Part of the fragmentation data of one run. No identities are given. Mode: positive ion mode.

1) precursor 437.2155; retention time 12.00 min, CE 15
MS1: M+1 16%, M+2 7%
51.933:7 209.132:11 242.935:23 265.071:7 333.967:8 365.252:7 394.229:9 403.161:7 409.478:12 437.215:100

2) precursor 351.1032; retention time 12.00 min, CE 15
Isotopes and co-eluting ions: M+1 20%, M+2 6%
164.869:77 185.007:98 213.054:47 220.078:58 239.040:100 244.884:52 249.041:48 254.871:48 282.129:85 334.274:60

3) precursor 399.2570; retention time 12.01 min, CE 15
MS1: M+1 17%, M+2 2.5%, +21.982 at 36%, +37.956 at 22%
98.978:75 101.089:32 124.995:29 143.003:32 199.069:100 199.073:30 233.186:18 243.099:16 299.163:85 399.255:33

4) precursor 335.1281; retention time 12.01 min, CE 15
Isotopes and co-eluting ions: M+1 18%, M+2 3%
81.992:2 91.047:5 106.067:2 107.078:3 184.107:2 235.098:2 248.121:2 250.097:1 312.350:1 335.128:100

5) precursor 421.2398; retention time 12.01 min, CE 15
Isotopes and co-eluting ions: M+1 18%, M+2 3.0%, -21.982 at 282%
119.029:2 146.977:6 203.040:3 215.055:2 241.180:2 280.089:2 321.148:31 322.148:2 337.187:2 421.240:100

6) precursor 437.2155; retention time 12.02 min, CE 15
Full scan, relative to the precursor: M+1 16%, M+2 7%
135.041:18 147.032:28 206.841:18 209.975:14 227.200:17 238.008:21 242.956:45 295.190:21 324.773:17 437.212:100

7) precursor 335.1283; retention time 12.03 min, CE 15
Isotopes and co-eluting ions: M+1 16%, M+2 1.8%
56.915:6 98.055:5 121.982:8 143.045:12 145.094:5 162.860:7 252.975:7 291.048:5 298.358:5 335.128:100

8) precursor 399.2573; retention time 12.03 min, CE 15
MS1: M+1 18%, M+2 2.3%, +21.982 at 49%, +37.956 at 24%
93.063:29 98.978:51 101.090:27 121.059:100 133.078:35 165.085:31 199.069:47 271.153:69 283.264:36 311.296:27

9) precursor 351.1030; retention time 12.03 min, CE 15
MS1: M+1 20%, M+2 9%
60.931:75 142.993:34 160.072:42 237.163:39 238.012:100 254.867:37 272.085:45 334.967:62 335.139:53 336.214:67

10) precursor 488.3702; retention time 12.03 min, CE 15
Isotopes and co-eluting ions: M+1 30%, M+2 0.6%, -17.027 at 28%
89.053:36 91.047:25 118.075:34 121.059:50 135.075:28 233.187:22 277.217:36 359.216:56 360.211:31 471.341:100

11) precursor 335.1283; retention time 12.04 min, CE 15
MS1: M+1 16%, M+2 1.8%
91.048:2 94.066:5 110.054:4 122.055:3 164.854:3 165.067:6 202.079:4 249.081:4 295.747:3 335.128:100

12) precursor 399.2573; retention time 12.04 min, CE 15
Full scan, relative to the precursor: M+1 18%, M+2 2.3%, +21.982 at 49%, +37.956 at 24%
89.054:26 93.062:39 98.978:33 121.060:100 165.087:22 199.068:35 209.116:26 271.154:51 272.157:25 299.163:37

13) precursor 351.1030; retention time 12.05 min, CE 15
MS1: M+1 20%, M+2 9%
65.957:35 114.030:72 149.095:100 164.869:71 169.095:48 223.104:39 254.870:33 266.125:28 277.105:28 313.975:49

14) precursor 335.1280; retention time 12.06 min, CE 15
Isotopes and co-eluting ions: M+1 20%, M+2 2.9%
108.034:5 140.073:5 235.110:6 235.166:7 237.136:5 298.767:6 306.137:8 319.985:6 328.720:7 335.128:100

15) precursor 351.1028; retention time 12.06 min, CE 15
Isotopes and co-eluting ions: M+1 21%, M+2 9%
87.056:57 150.005:66 164.866:89 195.996:81 236.796:59 261.857:86 282.953:76 296.021:65 332.310:100 332.906:59

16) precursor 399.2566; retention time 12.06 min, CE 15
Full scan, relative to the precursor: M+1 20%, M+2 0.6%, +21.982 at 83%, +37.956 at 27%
91.047:29 93.064:36 121.059:100 165.086:28 199.069:19 212.152:12 233.186:14 271.153:48 299.165:17 311.296:13

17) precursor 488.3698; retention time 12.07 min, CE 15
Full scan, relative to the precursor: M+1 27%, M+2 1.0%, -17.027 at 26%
77.031:29 91.047:46 118.071:42 121.059:73 209.113:41 359.208:100 360.214:52 400.985:30 471.336:56 471.348:40

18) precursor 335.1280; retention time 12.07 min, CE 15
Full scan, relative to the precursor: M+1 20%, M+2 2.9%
91.047:10 109.096:14 128.977:11 136.870:7 181.049:13 186.037:10 199.911:9 243.175:10 265.103:9 335.129:100

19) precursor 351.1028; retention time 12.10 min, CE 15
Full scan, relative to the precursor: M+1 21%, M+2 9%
123.007:92 136.079:100 173.785:50 192.033:48 197.151:64 206.846:44 227.039:64 274.093:44 283.259:51 315.029:44

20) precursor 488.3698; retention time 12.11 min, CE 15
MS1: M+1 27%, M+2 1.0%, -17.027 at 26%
89.053:61 105.060:73 164.110:58 192.156:75 277.211:57 323.191:58 329.006:87 449.993:100 450.248:61 470.280:56

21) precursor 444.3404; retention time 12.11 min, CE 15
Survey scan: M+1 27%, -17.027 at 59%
89.052:81 121.054:82 121.058:92 131.079:74 233.185:68 315.174:55 315.184:100 316.186:73 323.232:45 428.314:53

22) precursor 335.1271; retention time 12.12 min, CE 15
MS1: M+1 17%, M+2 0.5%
61.036:26 74.016:33 75.051:33 78.988:25 128.100:26 173.027:27 299.360:29 315.311:36 324.086:36 335.123:100

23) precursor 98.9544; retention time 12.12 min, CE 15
50.622:88 68.092:55 72.626:36 74.710:83 78.604:35 82.919:100

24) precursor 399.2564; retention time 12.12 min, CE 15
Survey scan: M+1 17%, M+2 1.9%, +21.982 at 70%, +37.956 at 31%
53.048:31 91.048:32 133.078:51 183.097:35 190.131:30 246.125:38 283.262:100 311.290:43 311.299:33 319.803:42

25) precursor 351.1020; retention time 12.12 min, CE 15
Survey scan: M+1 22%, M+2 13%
50.932:34 98.981:100 115.085:85 143.111:42 164.866:53 225.745:38 257.226:64 261.241:48 322.713:41 336.044:41

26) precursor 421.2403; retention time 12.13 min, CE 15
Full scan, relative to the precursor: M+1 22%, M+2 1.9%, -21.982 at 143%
101.987:12 146.977:18 235.019:18 237.020:14 267.089:13 339.198:24 341.198:23 341.205:29 404.305:15 421.240:100

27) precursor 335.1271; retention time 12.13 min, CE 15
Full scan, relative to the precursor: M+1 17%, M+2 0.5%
113.065:52 135.110:67 166.072:58 177.085:53 194.020:100 195.079:56 277.840:59 292.084:57 316.263:61 335.129:93

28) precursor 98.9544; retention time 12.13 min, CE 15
87.535:100

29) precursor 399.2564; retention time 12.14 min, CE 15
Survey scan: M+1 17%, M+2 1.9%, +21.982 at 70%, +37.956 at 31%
98.978:53 121.057:100 151.180:49 165.084:48 168.157:51 177.126:82 215.052:38 217.176:52 273.160:75 291.264:61

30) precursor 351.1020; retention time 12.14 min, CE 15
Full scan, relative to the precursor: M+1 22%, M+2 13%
97.096:51 115.090:63 120.878:37 132.973:38 164.867:51 166.069:29 215.078:100 279.244:39 283.182:30 302.111:46

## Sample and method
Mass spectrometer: Waters SYNAPT G2-S
